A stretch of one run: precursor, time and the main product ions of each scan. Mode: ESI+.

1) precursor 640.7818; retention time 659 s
strong (>30%): 380.247 389.251 409.268 438.289 447.293 467.310 638.093 638.434 638.764 638.951

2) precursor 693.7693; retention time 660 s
strong (>30%): 648.110 648.444 648.778 649.112 691.465 691.799
medium (5-30%): 216.924 226.951 649.447 692.133

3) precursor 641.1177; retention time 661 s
strong (>30%): 380.248 389.252 409.267 438.288 438.790 447.292 467.310 496.332 638.441 638.953

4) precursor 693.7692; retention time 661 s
strong (>30%): 648.111 648.444 648.779 691.461
medium (5-30%): 226.953 649.113 649.447 691.129 691.797 692.132

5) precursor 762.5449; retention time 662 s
strong (>30%): 226.951 380.246 409.265 438.291 467.308 496.330 648.109 648.447 737.504 759.187

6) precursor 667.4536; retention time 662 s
strong (>30%): 648.110 648.445 648.779
medium (5-30%): 649.114 649.448 667.456
weak (<5%): 226.952 664.467

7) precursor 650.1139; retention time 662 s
strong (>30%): 648.109 648.444

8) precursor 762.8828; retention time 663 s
strong (>30%): 226.950 409.269 438.290 496.331 525.355 554.373 648.112 648.452 737.505 759.194

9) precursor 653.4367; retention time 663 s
strong (>30%): 337.105 651.448 651.698
medium (5-30%): 338.107 649.449 649.783 650.116 650.449 653.439
weak (<5%): 648.781

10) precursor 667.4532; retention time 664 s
strong (>30%): 648.111 648.445 648.779 667.456
medium (5-30%): 649.115 649.449
weak (<5%): 226.951 664.468

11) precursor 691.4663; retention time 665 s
strong (>30%): 648.109 648.444 648.780 667.123 667.456 667.794 691.465
medium (5-30%): 649.113 666.784 668.128

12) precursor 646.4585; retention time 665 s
strong (>30%): 337.105 389.251 409.266 447.292 621.419
medium (5-30%): 438.293 467.311 496.330 505.333 563.378

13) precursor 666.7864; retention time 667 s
strong (>30%): 648.110 648.445 648.780 666.785
medium (5-30%): 226.952 649.115 663.467 664.471
weak (<5%): 649.444 651.953

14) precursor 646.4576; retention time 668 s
strong (>30%): 337.105
medium (5-30%): 389.252 409.266 438.289 447.293 467.309 496.332 505.336 643.102 643.437

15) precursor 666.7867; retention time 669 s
strong (>30%): 648.110 648.445 666.785
medium (5-30%): 226.952 648.780 649.114 663.465 664.464
weak (<5%): 447.292 649.448

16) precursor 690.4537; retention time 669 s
strong (>30%): 667.457 667.791 668.126
medium (5-30%): 648.111 648.446 648.777 666.786 667.118 668.463 668.794

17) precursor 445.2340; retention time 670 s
strong (>30%): 443.335
medium (5-30%): 445.233
weak (<5%): 90.977 107.964 158.966 179.072 315.095 389.168

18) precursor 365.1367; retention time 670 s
strong (>30%): 90.977 158.965 365.136
medium (5-30%): 226.952 243.099
weak (<5%): 105.034 244.104 363.218

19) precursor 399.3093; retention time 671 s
strong (>30%): 399.309
medium (5-30%): 129.988 396.458
weak (<5%): 90.976 396.422 397.295 397.460

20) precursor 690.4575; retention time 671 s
strong (>30%): 667.457 667.792 668.126 668.462
medium (5-30%): 666.786 667.120 668.795
weak (<5%): 226.949 648.444 669.134

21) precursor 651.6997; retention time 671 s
strong (>30%): 648.111 648.445 648.779 649.113
medium (5-30%): 337.105 649.448 651.702
weak (<5%): 338.109 649.783

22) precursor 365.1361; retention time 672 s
strong (>30%): 90.976 158.964 365.137
medium (5-30%): 105.034 226.951
weak (<5%): 243.097 363.214

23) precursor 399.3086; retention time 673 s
strong (>30%): 399.308
medium (5-30%): 129.988 396.456 397.460

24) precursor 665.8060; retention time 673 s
strong (>30%): 226.951 648.110 648.443 663.466
medium (5-30%): 389.252 409.267 438.291 447.293 467.312 621.418

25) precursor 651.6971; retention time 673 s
strong (>30%): 337.105 648.111 648.445 648.779 649.113
medium (5-30%): 338.109 649.448 649.784 651.699
weak (<5%): 226.950

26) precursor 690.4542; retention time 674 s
strong (>30%): 667.458 667.792 668.127 668.460
medium (5-30%): 668.795
weak (<5%): 666.785 667.120 669.130

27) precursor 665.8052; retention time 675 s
strong (>30%): 226.951 447.293 467.308 663.467
medium (5-30%): 389.254 409.268 505.334 563.372 621.420 648.444

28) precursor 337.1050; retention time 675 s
strong (>30%): 337.105
medium (5-30%): 335.183
weak (<5%): 135.002

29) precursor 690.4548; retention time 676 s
strong (>30%): 667.458 667.792 668.127 668.462
medium (5-30%): 668.795
weak (<5%): 666.786 667.123 669.126

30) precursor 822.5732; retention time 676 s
strong (>30%): 822.572
medium (5-30%): 764.193 764.532
weak (<5%): 226.950 667.454 667.797 764.862 765.197 765.529 820.627

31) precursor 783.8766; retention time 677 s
strong (>30%): 764.194 764.530 764.865 783.878
medium (5-30%): 667.793 765.197 765.531
weak (<5%): 226.950 667.459 668.132

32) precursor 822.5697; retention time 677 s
strong (>30%): 822.572
medium (5-30%): 764.529
weak (<5%): 226.951 467.309 667.463 667.794 668.127 764.193 764.861 820.624

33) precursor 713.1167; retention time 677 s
strong (>30%): 667.458 667.792 668.125 668.462
medium (5-30%): 668.794 710.477 710.814 711.145 711.483
weak (<5%): 226.952

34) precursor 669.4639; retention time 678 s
strong (>30%): 667.457 667.791

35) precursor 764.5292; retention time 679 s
strong (>30%): 764.529
weak (<5%): 101.070 226.951 438.289 467.310 667.457 667.790

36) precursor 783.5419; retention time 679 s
strong (>30%): 764.530 783.542
medium (5-30%): 764.195 764.864 765.204
weak (<5%): 226.952 667.457 667.791 668.129 765.530

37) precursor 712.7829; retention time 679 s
strong (>30%): 667.458 667.793 668.127
medium (5-30%): 668.461 668.795 686.802 687.136 710.472 710.811 711.146

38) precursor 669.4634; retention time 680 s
strong (>30%): 667.457 667.791

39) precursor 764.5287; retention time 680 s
strong (>30%): 764.529
weak (<5%): 101.071 216.921 226.953 467.308 496.329 667.454 667.801 668.120 737.499

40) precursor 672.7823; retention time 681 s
strong (>30%): 668.793 669.129 669.464
medium (5-30%): 226.951 265.962 667.798 668.129 668.460 669.798 672.784

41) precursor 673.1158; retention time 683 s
strong (>30%): 226.952 265.964 669.132 669.466
medium (5-30%): 158.965 668.128 668.463 668.797 669.790 673.121

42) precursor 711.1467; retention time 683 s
strong (>30%): 667.458 667.792 668.126 686.802
medium (5-30%): 668.458 686.132 686.469 687.139 687.474 711.146

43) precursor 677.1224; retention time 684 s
strong (>30%): 337.104 365.137 677.126
medium (5-30%): 117.091 158.964 226.952 265.962 366.140 389.248 447.294

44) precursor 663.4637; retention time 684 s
strong (>30%): 380.247 389.248 409.267 409.768 438.289 447.293 467.310 467.812 496.331 663.466

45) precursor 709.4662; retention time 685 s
strong (>30%): 365.136 667.456 667.792 668.127 686.133 686.467 686.802 687.138 687.473 707.493

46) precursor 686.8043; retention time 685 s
strong (>30%): 667.458 667.792 668.126 686.804
medium (5-30%): 668.461 668.795

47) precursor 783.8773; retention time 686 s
strong (>30%): 783.876
medium (5-30%): 764.194 764.530
weak (<5%): 226.951 467.309 667.453 667.793 764.861 765.197 765.544

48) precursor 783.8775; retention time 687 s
strong (>30%): 783.877
weak (<5%): 226.950 438.294 467.313 496.329 525.349 764.194 764.532 764.862 765.195

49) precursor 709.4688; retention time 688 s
strong (>30%): 686.803 687.139 687.475 687.807
medium (5-30%): 365.136 667.457 667.792 686.134 686.469 707.492

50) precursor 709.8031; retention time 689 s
strong (>30%): 686.805 687.140 687.475 687.809
medium (5-30%): 365.137 667.456 686.131 686.468 688.140 707.496

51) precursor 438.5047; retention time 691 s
strong (>30%): 438.504
weak (<5%): 214.252

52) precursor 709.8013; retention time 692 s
strong (>30%): 686.805 687.139 687.475 687.808
medium (5-30%): 365.136 688.143
weak (<5%): 686.138 686.466 688.478 707.492

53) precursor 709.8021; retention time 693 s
strong (>30%): 686.806 687.139 687.475 687.810
medium (5-30%): 365.136 688.143
weak (<5%): 686.129 686.468 688.478 707.494

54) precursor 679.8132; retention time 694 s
strong (>30%): 337.105 365.136
medium (5-30%): 366.141 380.248 409.270 438.291 467.310 496.334 677.123 677.457

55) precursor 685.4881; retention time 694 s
strong (>30%): 380.251 409.266 438.288 447.293 467.310 496.329 621.417 667.458 667.793 679.463

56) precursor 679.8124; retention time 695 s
strong (>30%): 337.106 365.137
medium (5-30%): 366.141 380.247 389.253 409.269 438.290 447.293 467.310 496.330

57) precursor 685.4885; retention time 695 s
strong (>30%): 389.251 409.269 438.287 447.292 467.310 496.333 525.351 667.463 667.790 679.462

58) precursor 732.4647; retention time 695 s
strong (>30%): 686.805 687.139 687.473
medium (5-30%): 226.951 687.809 688.148 730.157 730.495 730.829
weak (<5%): 729.824

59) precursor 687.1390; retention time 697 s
strong (>30%): 686.804 687.139 687.473
weak (<5%): 686.131 686.469

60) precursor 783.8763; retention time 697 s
strong (>30%): 783.877
weak (<5%): 226.953 687.143 687.480 764.533

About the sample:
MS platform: impact
Run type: blank
Method: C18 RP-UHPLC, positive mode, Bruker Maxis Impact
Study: SEED - Disease-associated microbial species, for disease diagnosis and preventionof Type I diabetes
MassIVE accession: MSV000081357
